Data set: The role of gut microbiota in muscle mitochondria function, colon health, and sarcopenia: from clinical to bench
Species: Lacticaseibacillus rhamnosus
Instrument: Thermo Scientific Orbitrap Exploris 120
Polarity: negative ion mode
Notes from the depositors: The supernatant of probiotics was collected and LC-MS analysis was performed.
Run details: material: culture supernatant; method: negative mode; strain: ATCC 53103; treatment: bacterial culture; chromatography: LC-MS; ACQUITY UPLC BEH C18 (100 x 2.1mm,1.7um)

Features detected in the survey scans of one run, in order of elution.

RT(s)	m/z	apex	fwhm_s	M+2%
47	780.4	3.3e5	6	-
47	504.3	2.5e5	9	-
47	468.2	1.7e5	5	-
48	254.1	1.4e6	5	-
48	760.4	1.3e6	5	-
48	214.1	1.1e6	7	-
48	128.1	4.5e5	9	-
48	324.1	3.4e5	6	-
48	189.1	2.6e5	15	-
48	633.4	2.3e5	3	-
48	253.1	1.3e5	6	-
49	269.1	9.9e5	5	-
49	127.1	9.0e5	5	-
49	311.1	7.7e5	10	-
49	717.4	6.9e5	8	-
49	151.1	5.9e5	4	-
49	170.0	4.3e5	9	-
49	206.1	3.5e5	21	-
49	209.1	2.9e5	6	-
49	262.1	2.3e5	7	-
49	156.1	2.0e5	3	-
49	81.0	1.8e5	5	-
49	325.1	1.5e5	4	-
49	229.1	6.7e5	6	-
49	307.1	5.3e5	5	-
49	157.1	4.7e5	6	-
50	245.0	7.0e5	3	-
50	171.1	6.5e5	9	-
50	152.0	3.6e5	5	-
50	315.1	2.7e5	7	-
50	335.1	2.0e5	8	-
51	395.2	1.1e6	5	-
51	351.2	9.2e5	6	-
51	720.4	3.6e5	9	-
51	403.1	3.3e5	4	-
51	740.4	1.9e5	6	-
51	387.1	1.0e6	5	-
51	737.4	1.0e6	8	-
51	287.1	3.2e5	16	-
51	194.1	1.5e5	7	-
51	361.1	1.3e5	9	-
52	503.3	9.6e5	9	-
52	270.1	8.1e5	7	-
52	232.0	3.5e5	8	-
52	766.4	2.3e5	10	-
52	853.5	1.7e5	3	-
53	406.2	3.4e5	3	-
53	135.0	1.1e6	3	-
53	224.1	1.1e6	11	-
53	336.1	7.3e5	4	-
53	289.1	3.1e5	3	-
53	109.0	1.9e5	5	-
53	762.4	1.7e5	5	-
54	334.2	9.7e5	5	-
54	310.1	7.5e5	5	-
54	804.4	7.2e5	9	-
54	765.4	5.9e5	11	-
54	824.4	5.9e5	5	-
54	447.2	5.5e5	11	-
54	154.0	4.5e5	7	-
54	371.2	2.2e5	13	-
54	193.1	2.1e5	4	-
54	797.4	1.8e5	3	-
54	333.1	1.5e5	8	-
55	459.2	8.2e5	9	-
55	764.4	2.4e5	7	-
55	181.1	2.0e5	5	-
55	288.1	1.9e5	8	-
55	412.2	1.7e5	7	-
55	481.2	1.6e5	4	-
55	645.3	1.4e5	7	-
55	230.1	1.4e6	3	-
55	368.1	4.3e5	5	-
55	782.4	3.7e5	8	-
55	340.1	3.1e5	6	-
55	381.2	3.0e5	5	-
55	868.4	2.8e5	9	-
55	280.1	1.9e5	8	-
55	356.1	1.8e5	6	-
55	137.0	1.5e5	4	-
55	328.1	1.2e5	13	-
56	290.1	8.7e5	7	-
56	809.4	8.6e5	5	-
56	171.0	6.9e5	4	-
56	857.4	4.9e5	7	-
56	174.0	4.7e5	3	-
56	327.2	2.2e5	5	-
56	104.0	2.1e5	3	-
56	419.1	1.8e5	5	-
56	331.2	1.5e5	15	-
57	337.1	9.2e5	5	-
57	178.0	4.4e5	5	-
57	359.1	1.8e5	3	-
57	316.1	1.2e5	7	-
57	80.0	1.0e6	4	-
57	901.4	8.1e5	4	-
57	781.4	6.9e5	9	-
57	242.5	6.1e5	6	-
57	108.0	5.4e5	5	-
57	817.4	4.3e5	3	-
57	853.5	3.2e5	5	-
57	945.5	3.0e5	4	-
57	315.1	2.2e5	7	-
57	445.2	1.7e5	8	-
57	405.1	1.6e5	7	-
57	261.1	1.6e5	17	-
57	543.2	1.5e5	7	-
58	300.0	4.7e5	4	-
58	937.5	4.5e5	8	-
58	848.5	4.4e5	9	-
58	981.5	1.2e5	8	-
59	865.5	1.2e6	8	12
59	196.1	9.9e5	11	-
59	209.1	4.8e5	8	-
59	369.1	3.9e5	4	-
59	370.1	1.7e5	13	-
59	100.0	1.4e5	4	-
59	329.2	8.9e5	7	-
59	215.1	6.5e5	8	-
59	336.1	6.5e5	5	-
59	343.1	5.6e5	5	-
59	164.0	4.2e5	4	-
59	433.2	1.3e5	7	-
60	265.1	8.3e5	9	-
60	190.1	6.8e5	5	-
60	160.1	2.3e5	5	-
60	251.1	2.0e5	28	-
60	247.1	1.7e5	9	-
60	109.0	1.7e5	17	-
60	826.5	1.7e5	6	-
60	276.1	1.4e5	7	-
61	157.1	1.4e6	10	-
61	224.1	8.7e5	5	-
61	140.0	7.8e5	5	-
61	156.0	4.9e5	5	-
61	363.1	3.1e5	7	-
61	387.2	1.7e5	3	-
61	281.2	1.4e5	3	-
61	176.1	1.2e5	9	-
61	384.1	9.2e4	7	-
61	409.1	5.5e5	5	-
61	314.1	4.1e5	6	-
61	389.2	2.9e5	4	-
61	734.4	8.2e4	9	-
62	322.1	7.9e5	4	-
62	237.1	7.9e5	7	-
62	311.1	4.1e5	7	-
62	825.5	3.7e5	11	-
62	373.2	3.3e5	4	-
62	416.1	2.9e5	5	-
62	912.5	1.9e5	8	-
62	289.1	1.7e5	9	-
62	423.1	1.6e5	7	-
63	375.1	1.3e6	5	-
63	244.1	1.3e6	5	-
63	438.2	1.2e6	5	-
63	351.2	7.6e5	5	-
63	99.0	7.5e5	8	-
63	227.1	7.2e5	7	-
63	354.1	7.2e5	8	-
63	462.2	6.0e5	5	-
63	382.1	5.4e5	7	-
63	307.1	5.2e5	5	-
63	315.1	4.4e5	5	-
63	203.1	3.7e5	13	-
63	454.2	3.6e5	5	-
63	223.1	3.0e5	16	-
63	312.1	2.4e5	7	-
63	458.2	2.0e5	5	-
63	407.1	1.9e5	7	-
63	431.1	1.7e5	8	-
63	481.2	1.5e5	7	-
63	302.1	1.2e5	15	-
63	236.1	1.1e6	7	-
63	159.0	7.1e5	9	-
63	909.5	7.0e5	9	19
63	75.0	4.5e5	34	-
63	90.0	3.8e5	17	-
63	275.1	3.2e5	7	-
63	83.0	2.9e5	13	-
63	486.1	2.1e5	5	-
63	306.1	1.8e5	9	-
63	488.2	1.5e5	4	-
63	507.2	1.1e5	6	-
63	475.2	8.4e4	6	-
63	403.2	6.1e4	5	-
64	124.0	5.1e5	9	-
64	348.1	2.9e5	9	-
64	390.1	1.8e5	6	-
64	342.1	1.5e5	9	-
64	404.1	1.5e5	3	-
64	508.1	1.4e5	5	-
65	428.1	2.3e5	4	-
65	808.5	1.7e5	8	-
65	401.2	1.6e5	5	-
65	828.4	1.3e5	7	-
65	362.2	1.2e5	12	-
65	546.3	7.1e4	4	-
65	295.1	1.5e6	7	-
65	228.1	1.3e6	8	-
65	254.1	1.1e6	6	-
65	301.1	9.4e5	14	-
65	207.1	7.1e5	5	-
65	145.0	4.1e5	9	-
65	366.1	4.1e5	7	-
65	892.5	3.0e5	9	-
65	372.2	2.5e5	5	-
65	344.1	2.3e5	8	-
65	164.1	2.2e5	13	-
65	852.5	1.1e5	11	-
65	913.5	1.0e5	9	-
65	1020.5	8.0e4	3	-
66	279.1	1.3e6	7	-
66	183.0	1.1e6	7	-
66	139.0	9.0e5	7	-
66	193.0	6.1e5	5	-
66	353.1	5.9e5	5	-
66	329.1	5.1e5	7	-
66	84.0	4.8e5	17	-
66	111.0	4.7e5	5	-
66	310.1	3.1e5	7	-
66	953.5	2.9e5	15	-
66	869.5	2.6e5	14	-
66	421.1	2.2e5	8	-
66	293.2	1.7e5	11	-
66	1054.5	1.4e5	5	-
66	399.2	1.3e5	10	-
66	122.0	1.2e5	19	-
66	427.2	1.1e5	6	-
66	248.0	8.4e4	15	-
66	716.4	7.5e4	4	-
66	220.1	1.5e6	9	-
66	260.1	7.2e5	9	-
66	433.2	6.4e5	5	-
66	332.0	3.7e5	7	-
66	335.2	2.4e5	9	-
66	390.2	1.1e5	4	-
67	402.1	3.1e5	5	-
67	218.1	1.5e5	12	-
67	349.1	1.2e5	5	-
67	426.1	1.1e5	9	-
67	452.1	6.3e4	6	-
68	287.1	1.1e6	5	-
68	271.2	6.0e5	7	-
68	339.1	5.9e5	5	-
68	94.0	1.7e5	9	-
68	457.1	1.1e5	7	-
68	437.2	8.4e4	8	-
68	380.1	8.4e4	9	-
68	320.1	1.2e6	6	-
68	528.3	6.8e4	7	-
69	383.1	1.2e6	9	-
69	340.0	9.0e5	6	-
69	350.1	5.8e5	6	-
69	188.0	3.5e5	9	-
69	313.1	3.3e5	6	-
69	208.1	2.7e5	9	-
69	392.1	2.6e5	5	-
69	138.0	2.2e5	13	-
69	374.1	2.1e5	7	-
69	451.1	2.0e5	4	-
69	505.2	1.8e5	6	-
69	441.1	8.3e4	6	-
70	433.2	7.3e5	7	-
70	954.5	1.5e5	13	-
70	352.1	9.8e5	5	-
70	423.1	5.3e4	5	-
71	330.1	1.3e6	5	-
71	410.1	8.6e5	6	-
71	461.2	2.9e5	5	-
71	936.5	1.3e5	9	-
71	484.1	7.5e4	7	-
71	469.1	7.2e4	5	-
72	232.0	6.9e5	8	-
72	498.3	5.0e5	9	-
72	429.1	4.9e5	8	-
72	1041.5	1.8e5	7	-
72	956.5	1.1e5	10	-
72	487.2	9.6e4	3	-
72	553.2	8.9e4	5	-
72	657.1	6.5e4	3	-
72	331.1	1.1e6	6	-
72	333.0	9.0e5	9	-
72	411.1	5.8e5	8	-
72	448.1	1.9e5	7	-
72	477.2	1.6e5	7	-
72	531.2	1.3e5	5	-
72	400.1	1.3e5	3	-
72	453.1	1.3e5	5	-
72	459.2	1.3e5	6	-
72	74.0	1.2e5	7	-
72	493.2	1.2e5	5	-
72	554.2	1.1e5	7	-
72	338.1	9.1e4	4	-
73	141.0	7.3e5	19	-
73	367.1	5.7e5	9	-
73	396.1	3.1e5	8	-
73	347.1	3.0e5	5	-
73	222.1	2.4e5	12	-
73	355.1	2.1e5	4	-
73	277.1	2.1e5	7	-
73	521.2	1.9e5	4	-
73	435.1	1.3e5	5	-
73	1086.6	5.0e4	5	-
74	309.1	1.1e6	9	-
74	174.0	2.1e5	4	-
74	527.3	1.9e5	29	-
74	356.3	9.4e4	5	-
74	471.1	5.6e4	5	-
74	184.1	9.9e5	6	-
74	262.1	8.3e5	20	-
74	191.0	6.8e5	17	-
74	133.0	5.3e5	9	-
74	311.1	4.9e5	5	-
74	284.1	4.4e5	11	-
74	253.1	3.3e5	7	-
74	324.1	3.2e5	9	-
74	397.1	1.8e5	5	-
74	467.2	1.6e5	9	-
74	246.1	1.6e5	5	-
74	408.0	1.5e5	4	-
74	501.1	9.8e4	3	-
75	205.0	1.1e6	3	-
75	424.1	7.4e5	3	-
75	209.1	6.7e5	5	-
75	291.1	5.7e5	13	-
76	163.1	4.7e5	8	-
76	413.1	3.8e5	3	-
76	192.1	3.3e5	6	-
76	378.1	1.1e6	3	-
76	303.1	9.0e5	5	-
76	405.1	8.8e5	5	-
76	421.1	5.5e5	6	-
76	361.1	5.0e5	3	-
76	125.0	4.2e5	5	-
77	140.0	7.1e5	7	-
77	301.2	6.1e5	5	-
77	255.0	4.2e5	3	-
78	289.1	4.0e5	7	-
78	153.0	3.0e5	6	-
78	121.0	2.1e5	19	-
79	306.1	1.5e6	7	-
79	314.1	1.3e6	7	-
79	110.0	1.1e6	6	-
79	172.0	1.1e6	6	-
79	79.0	2.6e5	11	-
80	300.0	7.1e5	7	-
80	150.9	2.7e5	6	-
80	70.3	2.6e5	5	-
80	328.1	2.3e5	5	-
80	169.1	1.3e6	5	-
80	480.2	5.5e5	5	-
81	973.5	6.7e5	8	-
81	889.5	2.9e5	4	-
81	929.5	2.5e5	5	-
81	264.1	2.0e5	8	-
81	931.5	1.4e5	3	-
82	292.1	7.3e5	7	-
82	251.1	4.0e5	3	-
82	153.0	3.4e5	3	-
83	797.4	4.8e5	5	-
83	340.2	4.2e5	5	-
83	933.5	4.0e5	4	-
84	212.0	1.4e6	9	-
84	269.1	9.4e5	7	-
84	261.1	9.0e5	4	-
84	146.0	8.2e5	13	-
84	234.1	8.1e5	5	-
84	290.1	7.5e5	4	-
84	217.0	7.2e5	4	-
84	273.1	6.2e5	7	-
84	1017.5	6.0e5	7	-
84	841.4	5.8e5	3	-
84	289.1	5.1e5	5	-
84	357.1	5.0e5	14	-
84	507.2	4.8e5	5	-
84	411.1	4.0e5	6	-
84	463.2	3.1e5	5	-
84	225.0	3.0e5	7	-
84	442.1	2.8e5	5	-
84	371.1	2.6e5	3	-
84	843.4	2.6e5	5	-
84	247.0	2.4e5	3	-
84	317.1	1.2e6	6	-
84	365.1	9.2e5	5	-
84	242.1	7.6e5	13	-
84	367.1	7.5e5	8	-
84	79.0	4.4e5	3	-
84	316.1	3.9e5	9	-
84	369.1	3.4e5	7	-
84	336.1	2.5e5	5	-
85	173.0	1.1e6	4	-
85	301.1	7.0e5	11	-
85	358.1	6.4e5	6	-
85	183.0	4.9e5	7	-
85	208.1	2.6e5	10	-
86	150.1	6.5e5	3	-
86	125.0	5.1e5	4	-
86	180.1	5.1e5	9	-
86	319.1	4.4e5	8	-
